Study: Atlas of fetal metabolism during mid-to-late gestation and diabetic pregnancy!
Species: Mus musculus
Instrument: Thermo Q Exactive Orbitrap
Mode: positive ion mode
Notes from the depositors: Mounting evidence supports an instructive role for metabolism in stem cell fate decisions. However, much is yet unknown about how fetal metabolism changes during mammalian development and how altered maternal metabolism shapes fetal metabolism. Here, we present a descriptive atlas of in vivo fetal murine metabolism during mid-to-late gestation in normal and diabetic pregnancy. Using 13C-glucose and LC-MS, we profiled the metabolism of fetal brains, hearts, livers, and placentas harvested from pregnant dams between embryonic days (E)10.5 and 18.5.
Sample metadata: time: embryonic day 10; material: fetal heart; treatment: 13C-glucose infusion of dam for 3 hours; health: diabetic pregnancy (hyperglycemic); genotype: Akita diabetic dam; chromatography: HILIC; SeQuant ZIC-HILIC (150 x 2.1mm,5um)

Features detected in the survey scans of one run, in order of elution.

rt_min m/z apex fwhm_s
22.93 447.9139 6.2e4 17
22.93 330.1694 4.9e4 20
22.93 336.3253 4.9e4 17
22.93 430.8875 4.7e4 14
22.93 405.1989 4.7e4 23
22.93 214.1799 4.6e4 23
22.93 449.9109 4.5e4 17
22.93 391.2835 4.4e4 27
22.93 190.0497 4.3e4 20
22.93 432.8846 4.3e4 14
22.93 300.2891 4.2e4 20
22.93 381.2968 4.2e4 17
22.93 244.2266 3.4e4 17
22.93 211.1692 3.3e4 20
22.93 423.2484 3.1e4 26
22.93 222.1488 3.1e4 17
22.93 445.9168 3.0e4 14
22.93 445.1642 2.9e4 26
22.93 376.3414 2.7e4 20
22.93 428.8902 2.5e4 14
22.93 177.0546 2.5e4 23
22.93 212.1153 2.5e4 100
22.93 663.4528 2.4e4 17
22.93 216.1957 2.3e4 20
22.93 212.0533 2.2e4 89
22.93 353.2657 2.2e4 14
22.93 193.1586 2.1e4 20
22.93 286.2737 2.0e4 17
22.93 267.2061 2.0e4 14
22.93 198.1852 2.0e4 17
22.93 177.1272 1.9e4 17
22.93 310.2006 1.9e4 17
22.93 232.1904 1.9e4 23
22.93 227.2116 1.9e4 30
22.93 451.9080 1.8e4 14
22.93 162.1123 1.8e4 23
22.93 146.1174 1.7e4 26
22.93 208.1693 1.6e4 14
22.93 174.1488 1.6e4 30
22.93 270.2788 1.5e4 17
22.93 352.3201 1.5e4 14
22.93 194.1538 1.4e4 14
22.93 332.0531 1.3e4 23
22.93 616.1758 1.3e4 30
22.93 91.0541 1.3e4 30
22.93 91.0548 1.2e4 13
22.93 190.1437 1.2e4 257
22.93 376.0171 1.2e4 40
22.93 188.1645 1.1e4 30
22.93 423.1825 1.1e4 20
22.93 374.9033 1.1e4 13
22.93 204.1596 1.1e4 44
22.93 450.0100 9.5e3 13
22.93 421.1726 8.2e3 45
22.93 123.1169 7.6e3 41
22.98 237.1958 2.4e5 23
22.98 256.2631 1.4e5 13
22.98 282.2786 1.1e5 24
22.98 355.3676 1.1e5 17
22.98 228.2319 8.9e4 17
22.98 181.1333 8.0e4 20
22.98 249.1957 7.6e4 20
22.98 310.3098 7.6e4 17
22.98 112.0872 6.8e4 70
22.98 236.0730 6.6e4 26
22.98 172.1694 5.2e4 24
22.98 220.1693 5.2e4 13
22.98 200.2009 5.1e4 17
22.98 280.2628 4.1e4 96
22.98 186.1852 3.9e4 17
22.98 284.2942 3.7e4 16
22.98 151.0865 3.5e4 23
22.98 214.2164 3.0e4 13
22.98 251.1751 3.0e4 17
22.98 231.1162 2.7e4 51
22.98 242.2472 2.7e4 13
22.98 210.1854 2.2e4 20
22.98 144.1382 1.8e4 23
22.98 219.0985 1.8e4 17
22.98 241.0854 1.8e4 26
22.98 230.1174 1.8e4 24
22.98 165.1022 1.8e4 23
22.98 225.1956 1.6e4 24
22.98 154.1225 1.5e4 27
22.98 369.3830 1.4e4 17
22.98 366.3724 1.3e4 13
22.98 398.3734 1.2e4 13
22.98 247.1798 1.2e4 13
22.98 156.1382 1.2e4 27
22.98 201.1849 1.2e4 23
22.98 119.0857 1.1e4 13
22.98 175.1480 1.1e4 13
22.98 137.1324 7.8e3 241
23.04 169.1334 7.5e4 30
23.04 647.4573 3.4e4 20
23.04 188.9575 3.0e4 24
23.04 190.9572 2.9e4 24
23.04 433.3563 1.8e4 17
23.04 226.1221 1.8e4 13
23.04 162.0912 1.4e4 20
23.04 179.1177 1.2e4 20
23.04 136.1120 8.1e3 47
23.04 125.1074 7.5e3 17
23.09 220.1329 9.4e4 20
23.09 202.1226 8.3e4 20
23.09 181.1697 1.7e4 14
23.09 195.1855 1.6e4 17
23.09 261.1956 1.4e4 14
23.09 614.5704 1.1e4 28
23.09 313.3206 9.2e3 17
23.15 246.2424 2.0e5 17
23.15 274.2734 1.1e5 17
23.15 158.0963 2.8e4 24
23.15 195.1129 1.7e4 28
23.15 226.1590 1.6e4 17
23.15 221.0737 7.7e3 28
23.15 145.9854 7.4e3 72
23.15 180.9639 5.9e3 22
23.15 250.9327 5.6e3 18
23.21 218.2111 6.5e4 21
23.21 122.0602 4.5e4 32
23.21 144.0807 1.6e4 17
23.21 318.8994 1.1e4 25
23.21 380.8995 7.5e3 22
23.21 358.9177 6.6e3 25
23.21 212.0661 6.0e3 22
23.27 184.1694 1.8e4 35
23.27 138.0661 1.7e4 49
23.27 226.9038 8.7e3 32
23.27 250.8913 8.6e3 32
23.27 198.0549 8.5e3 18
23.27 234.0890 5.8e3 216
23.27 270.9084 5.4e3 94
23.32 147.0552 7.7e3 28
23.39 164.9704 5.1e3 94
23.45 230.9161 1.7e4 122
23.45 232.9113 5.9e3 105
23.45 298.3462 5.8e3 48
23.57 270.3147 8.1e3 48
23.57 151.0323 5.8e3 18
23.57 212.0533 5.1e3 33
23.63 186.9522 1.2e4 140
23.76 242.2836 2.3e4 55
23.76 219.1489 7.0e3 69
23.76 404.2056 6.4e3 54
23.76 249.9604 5.2e3 116
23.76 188.9479 5.1e3 83
23.88 214.2525 1.8e4 69
23.88 214.9833 1.7e4 147
23.88 169.0017 8.8e3 126
23.88 210.0281 8.6e3 157
23.88 420.0214 5.3e3 137
23.94 208.9343 2.1e4 147
23.94 200.9679 2.1e4 157
23.94 180.9814 1.0e4 133
24.00 193.0017 5.7e4 154
24.00 178.9860 2.6e4 160
24.00 207.0174 9.8e3 126
24.00 210.9299 9.5e3 140
24.00 196.0127 8.0e3 151
24.06 319.0537 5.5e3 178
24.06 244.2629 5.3e3 43
24.12 216.9791 6.1e3 109
24.12 442.0030 5.1e3 102
24.18 202.9633 7.8e3 161
24.36 171.1203 5.5e3 94
25.08 212.1360 5.7e3 21
25.14 171.1201 5.8e3 39
25.14 135.1168 5.0e3 64
25.20 212.0147 1.3e4 32
25.20 184.9657 4.9e3 156
25.25 212.0519 9.7e3 133
25.25 332.3303 5.9e3 46
25.25 194.1538 5.5e3 46
25.25 171.1056 5.3e3 49
25.25 137.0248 5.2e3 261
25.31 230.2474 5.3e4 42
25.31 212.0123 2.3e4 52
25.31 171.0532 6.7e3 39
25.54 117.1388 8.1e3 240
25.66 304.2991 1.9e4 49
25.66 393.2848 4.8e3 180
25.83 212.1309 3.2e4 69
25.83 212.0630 3.0e4 38
25.83 136.1120 4.8e3 141
25.89 212.1757 2.4e4 28
25.89 202.2162 2.2e4 42
25.89 171.1722 8.9e3 94
25.95 212.1243 1.1e4 28
26.12 228.2681 9.1e3 87
26.12 212.1154 7.7e3 69
26.12 234.0892 6.8e3 89
26.12 314.0165 4.9e3 35
26.18 212.0701 7.7e3 31
26.24 89.0714 5.1e3 58
26.29 171.1049 4.9e3 21
26.64 200.2369 1.1e4 89
26.64 214.2164 7.1e3 72
26.64 232.1903 4.9e3 130
26.70 212.0632 2.7e4 27
26.70 171.0899 6.1e3 17
26.70 243.1950 5.1e3 131
26.70 174.1851 5.0e3 24
26.75 158.1902 3.1e4 72
26.87 186.2215 3.7e4 177
26.92 171.1066 5.8e3 51
26.92 234.0669 5.7e3 62
26.98 468.3882 4.9e3 79
27.04 212.1194 7.4e3 61
27.09 212.1227 5.5e3 38
27.26 140.0704 5.0e3 166
27.32 212.1307 3.3e4 38
27.55 196.0166 5.4e3 20
27.55 252.2064 5.0e3 41
